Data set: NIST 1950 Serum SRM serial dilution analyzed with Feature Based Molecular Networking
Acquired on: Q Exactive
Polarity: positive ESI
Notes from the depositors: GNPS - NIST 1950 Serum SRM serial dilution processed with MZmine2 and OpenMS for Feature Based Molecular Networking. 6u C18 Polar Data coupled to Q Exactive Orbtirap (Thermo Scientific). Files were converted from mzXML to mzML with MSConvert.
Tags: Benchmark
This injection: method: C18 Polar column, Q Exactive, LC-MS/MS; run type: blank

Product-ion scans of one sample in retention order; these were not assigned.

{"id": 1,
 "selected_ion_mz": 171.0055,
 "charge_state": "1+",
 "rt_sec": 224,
 "peaks": [[150.0140, 100], [122.0191, 58], [148.9769, 34], [149.9402, 27], [132.0034, 14], [130.9663, 14], [99.0032, 11], [125.9610, 11], [90.9032, 10], [107.9502, 7], [131.9296, 7], [149.9607, 2], [167.9516, 2]]}

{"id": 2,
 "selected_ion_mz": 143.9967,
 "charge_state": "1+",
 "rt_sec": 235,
 "peaks": [[84.9597, 100], [79.0180, 39], [88.0231, 35], [122.0191, 32], [102.9702, 31], [120.9808, 21], [121.9660, 13], [56.9652, 10], [120.0235, 7], [97.0076, 4], [70.0128, 4], [138.9916, 3], [143.9969, 3], [97.0285, 3]]}

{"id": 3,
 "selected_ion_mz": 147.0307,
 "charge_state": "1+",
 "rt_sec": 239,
 "peaks": [[123.9644, 100], [124.0149, 58], [64.9276, 19], [84.9598, 18], [97.0075, 18], [88.9526, 14], [122.0193, 12], [142.0256, 5], [123.0230, 4], [106.9634, 4], [105.9538, 3], [120.0237, 3], [131.9737, 3], [120.9810, 3], [92.0182, 2]]}

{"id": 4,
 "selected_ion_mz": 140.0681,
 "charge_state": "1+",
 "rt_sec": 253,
 "peaks": [[140.0682, 100], [56.9653, 67], [74.0967, 61], [116.9653, 21], [116.9723, 8], [114.0887, 5], [111.9684, 5], [116.0020, 4], [97.9913, 3], [80.9452, 3], [129.9789, 3], [118.0347, 2]]}

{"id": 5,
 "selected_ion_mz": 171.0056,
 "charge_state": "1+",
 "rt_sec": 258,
 "peaks": [[150.0142, 100], [122.0192, 60], [148.9770, 27], [149.9405, 14], [132.0038, 12], [130.9664, 11], [99.0034, 11], [90.9033, 5], [125.9610, 5], [107.9505, 4]]}

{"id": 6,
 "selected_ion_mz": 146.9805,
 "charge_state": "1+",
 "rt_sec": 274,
 "peaks": [[123.9644, 100], [124.0150, 53], [84.9597, 16], [64.9276, 13], [88.9526, 13], [97.0077, 12], [142.0256, 12], [123.0224, 8], [122.0197, 7], [105.9542, 5], [146.9804, 4], [92.0179, 3], [102.9702, 3], [102.9892, 2], [130.0085, 2], [83.0129, 2]]}

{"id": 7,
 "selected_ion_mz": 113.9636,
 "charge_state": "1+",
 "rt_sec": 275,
 "peaks": [[71.0294, 100], [72.9374, 49], [80.0345, 36], [90.9477, 26], [96.0807, 16], [91.0574, 13], [108.9581, 13], [113.9636, 6], [91.0009, 6], [100.0243, 6], [68.0499, 5], [60.0448, 4], [60.9581, 4], [90.0008, 2], [81.0146, 2], [99.0059, 2], [90.0197, 2]]}

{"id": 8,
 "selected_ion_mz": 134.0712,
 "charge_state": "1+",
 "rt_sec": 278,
 "peaks": [[134.0712, 100], [84.9598, 19], [71.0295, 8], [99.0061, 7], [90.0197, 6], [90.0007, 5], [107.0488, 4], [108.0118, 4], [56.9655, 4], [99.0252, 4], [80.0343, 4], [70.9895, 3], [61.9864, 3]]}

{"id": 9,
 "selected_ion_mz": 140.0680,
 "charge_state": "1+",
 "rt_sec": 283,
 "peaks": [[140.0682, 100], [56.9652, 80], [74.0966, 60], [116.9648, 12], [116.9735, 10], [114.0889, 6], [97.9913, 4], [116.0018, 3], [75.1000, 3], [100.0243, 2]]}

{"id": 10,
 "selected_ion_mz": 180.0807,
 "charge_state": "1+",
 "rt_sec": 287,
 "peaks": [[56.9653, 100], [180.0807, 56], [116.0021, 36], [97.9913, 30], [111.9687, 21], [129.9788, 12], [116.9716, 5], [134.0122, 5], [157.9741, 3], [84.9597, 3], [157.9924, 3], [140.0680, 3], [74.9753, 3], [108.8884, 3], [128.9503, 2], [85.9542, 2]]}

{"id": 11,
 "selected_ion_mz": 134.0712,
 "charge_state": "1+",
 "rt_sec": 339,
 "peaks": [[134.0712, 100], [99.0061, 38], [90.0008, 37], [100.0058, 12], [91.0005, 10], [71.0294, 9], [84.9596, 4], [119.9573, 4], [89.0020, 4], [101.0116, 3], [98.0072, 2], [56.9654, 2], [83.9300, 2]]}

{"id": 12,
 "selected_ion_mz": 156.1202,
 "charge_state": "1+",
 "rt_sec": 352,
 "peaks": [[105.0729, 100], [133.1042, 26], [115.9641, 21], [77.0418, 13], [133.9745, 12], [93.0365, 9], [56.9652, 8], [74.9378, 6], [53.9395, 6], [126.9552, 6], [144.9662, 4], [113.9634, 4], [72.9375, 4], [131.9740, 4], [92.9479, 3], [133.9498, 3], [114.9653, 3], [123.0832, 3], [128.0890, 3], [90.9476, 3], [87.0624, 3], [151.9604, 3], [58.0656, 3], [132.9760, 3], [81.0003, 3], [121.0679, 3], [70.9422, 2], [106.0772, 2]]}

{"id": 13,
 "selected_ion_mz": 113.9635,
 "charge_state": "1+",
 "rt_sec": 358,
 "peaks": [[71.0293, 100], [80.0345, 41], [72.9373, 20], [90.9476, 15], [91.0008, 7], [99.0057, 6], [90.0008, 5], [108.9583, 5], [100.0243, 5], [100.0061, 4], [95.0603, 4], [96.0806, 4], [62.0241, 3], [113.9635, 3], [68.0497, 3], [74.0602, 3], [72.0447, 2], [91.0575, 2]]}

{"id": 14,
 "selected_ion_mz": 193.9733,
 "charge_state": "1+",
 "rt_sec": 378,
 "peaks": [[135.0439, 100], [58.0655, 30], [107.0490, 5]]}

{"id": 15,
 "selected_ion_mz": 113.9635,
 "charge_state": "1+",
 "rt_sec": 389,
 "peaks": [[71.0293, 100], [80.0345, 36], [72.9373, 14], [90.9477, 9], [99.0059, 8], [91.0007, 8], [100.0057, 6], [100.0242, 5], [95.0605, 4], [90.0006, 3], [59.0608, 3], [108.9580, 2], [113.9634, 2], [74.0602, 2]]}

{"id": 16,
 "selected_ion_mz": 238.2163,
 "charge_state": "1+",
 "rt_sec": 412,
 "peaks": [[238.2165, 100], [89.0596, 11], [90.9764, 10], [126.0911, 10], [214.9239, 3], [111.0852, 3], [179.0717, 3], [233.1355, 2], [70.8802, 2]]}

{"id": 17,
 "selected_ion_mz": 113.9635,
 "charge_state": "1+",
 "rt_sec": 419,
 "peaks": [[71.0293, 100], [80.0344, 32], [72.9373, 10], [99.0058, 10], [91.0007, 8], [90.9476, 8], [90.0007, 6], [100.0057, 4], [100.0243, 4], [95.0603, 3], [69.0450, 3], [59.0608, 3], [96.0806, 3], [62.0238, 2], [108.9582, 2], [72.0810, 2]]}

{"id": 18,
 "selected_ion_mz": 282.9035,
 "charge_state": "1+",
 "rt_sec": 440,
 "peaks": [[242.2841, 100], [71.0858, 15], [57.0703, 14], [85.1011, 8]]}

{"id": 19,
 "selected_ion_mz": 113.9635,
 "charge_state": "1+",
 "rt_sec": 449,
 "peaks": [[71.0293, 100], [80.0345, 35], [99.0059, 10], [91.0008, 9], [90.0006, 7], [100.0242, 5], [100.0055, 5], [69.0449, 4], [95.0604, 4], [72.9373, 4], [59.0608, 3], [90.9477, 3], [62.0243, 3], [68.0499, 2], [85.0762, 2], [96.0807, 2], [96.0445, 2], [70.0653, 2]]}

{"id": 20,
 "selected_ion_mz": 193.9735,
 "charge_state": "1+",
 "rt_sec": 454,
 "peaks": [[135.0439, 100], [58.0655, 32], [107.0492, 5]]}

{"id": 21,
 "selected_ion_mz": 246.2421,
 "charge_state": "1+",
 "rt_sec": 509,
 "peaks": [[246.2426, 100], [124.0870, 90], [176.9716, 52], [194.9822, 30], [128.9509, 20], [204.9652, 7], [146.9617, 7], [88.0755, 6], [184.8417, 5], [114.9715, 5], [105.9901, 4]]}

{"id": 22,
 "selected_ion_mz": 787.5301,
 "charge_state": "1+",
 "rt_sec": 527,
 "peaks": [[184.0733, 100], [86.0965, 25], [185.0768, 15], [444.2167, 9], [186.0775, 8], [198.9669, 8], [216.9782, 4], [104.1068, 3], [141.8219, 2]]}

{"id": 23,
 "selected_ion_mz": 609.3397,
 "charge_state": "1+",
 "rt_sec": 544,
 "peaks": [[609.3360, 100], [184.0728, 14], [137.8684, 7], [385.0100, 7], [263.1835, 7], [275.1629, 7], [64.0085, 6]]}

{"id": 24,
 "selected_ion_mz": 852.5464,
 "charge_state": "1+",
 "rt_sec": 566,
 "peaks": [[184.0732, 100], [86.0966, 45], [146.9819, 42], [305.9786, 21], [669.4856, 19], [91.9286, 11], [270.9039, 6], [323.7448, 5], [185.0776, 5], [51.9379, 4]]}

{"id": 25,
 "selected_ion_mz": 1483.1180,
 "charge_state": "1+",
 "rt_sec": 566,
 "peaks": [[184.0733, 100], [86.0965, 20], [146.9814, 15], [542.4910, 5], [666.4857, 4], [104.1070, 3], [60.0812, 2]]}

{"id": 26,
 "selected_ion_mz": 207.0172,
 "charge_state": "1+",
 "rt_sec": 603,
 "peaks": [[115.9641, 100], [133.9747, 48], [184.0015, 19], [156.9906, 13], [165.1134, 5], [165.9906, 5], [116.9723, 4], [166.0975, 3], [139.0620, 3], [193.8798, 3], [83.0605, 2], [85.9385, 2]]}

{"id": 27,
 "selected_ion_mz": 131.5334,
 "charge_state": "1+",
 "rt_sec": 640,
 "peaks": [[88.0043, 100], [97.0095, 91], [115.9640, 28], [89.0019, 26], [98.0073, 21], [106.0150, 9], [111.0204, 9], [116.9718, 7], [117.9594, 6]]}

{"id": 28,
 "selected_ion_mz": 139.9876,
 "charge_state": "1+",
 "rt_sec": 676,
 "peaks": [[116.9718, 100], [57.9353, 22], [139.9876, 21], [74.0966, 11], [105.0741, 6], [103.9633, 6], [122.9757, 6]]}

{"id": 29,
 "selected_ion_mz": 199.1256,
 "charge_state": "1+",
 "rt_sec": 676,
 "peaks": [[181.1154, 100], [169.0797, 28], [158.1538, 16], [199.1271, 8], [90.9767, 6], [139.9527, 4], [74.0965, 3], [64.9106, 3], [99.0892, 3]]}

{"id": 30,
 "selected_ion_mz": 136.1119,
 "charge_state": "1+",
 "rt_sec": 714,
 "peaks": [[136.1120, 100], [108.0807, 12]]}

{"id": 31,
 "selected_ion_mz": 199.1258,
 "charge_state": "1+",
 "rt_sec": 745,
 "peaks": [[181.1155, 100], [158.1538, 28], [169.0793, 25], [199.1274, 8], [90.9767, 6], [101.0459, 4]]}

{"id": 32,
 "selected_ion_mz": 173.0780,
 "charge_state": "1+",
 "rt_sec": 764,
 "peaks": [[173.0784, 100], [91.9276, 6], [119.9647, 4]]}

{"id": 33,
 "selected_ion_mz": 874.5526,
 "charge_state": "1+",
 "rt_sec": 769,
 "peaks": [[146.9818, 100], [86.0963, 45], [623.4980, 29], [184.0731, 27], [806.5664, 14], [402.9840, 8], [230.8896, 6], [154.9225, 6], [56.0343, 5], [58.0232, 4]]}

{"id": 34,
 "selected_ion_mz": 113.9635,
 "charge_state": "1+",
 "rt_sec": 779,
 "peaks": [[71.0293, 100], [80.0345, 32], [91.0010, 10], [72.9373, 7], [100.0242, 5], [90.9476, 4], [62.0241, 3], [90.0008, 3], [99.0060, 2], [100.0060, 2]]}

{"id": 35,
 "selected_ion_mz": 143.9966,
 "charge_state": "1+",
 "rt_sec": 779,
 "peaks": [[79.0179, 100], [88.0231, 64], [56.9652, 14], [70.0127, 12], [121.9660, 11], [84.9597, 9], [102.9701, 3], [81.0143, 2], [97.0283, 2]]}

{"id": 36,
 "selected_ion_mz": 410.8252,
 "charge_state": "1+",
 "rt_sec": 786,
 "peaks": [[343.1951, 100], [86.0965, 53], [337.2035, 46], [163.0155, 14], [344.1964, 14], [90.9764, 12], [319.1932, 12], [345.2099, 9], [232.9269, 9], [184.0738, 9], [198.9685, 7], [292.8356, 7], [269.8593, 6], [59.0225, 6], [181.0240, 6], [293.0154, 6]]}

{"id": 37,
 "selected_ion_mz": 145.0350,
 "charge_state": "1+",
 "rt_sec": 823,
 "peaks": [[84.9597, 100], [122.0191, 56], [102.9701, 34], [120.9807, 23], [121.9660, 9], [97.0075, 6], [56.9652, 5], [138.9915, 3], [85.9630, 2]]}

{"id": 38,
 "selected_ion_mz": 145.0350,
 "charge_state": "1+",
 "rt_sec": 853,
 "peaks": [[84.9597, 100], [122.0191, 68], [102.9701, 33], [121.9660, 31], [120.9806, 23], [97.0075, 6], [62.9293, 5], [56.9652, 4], [138.9912, 4], [85.9629, 3], [103.9554, 2]]}
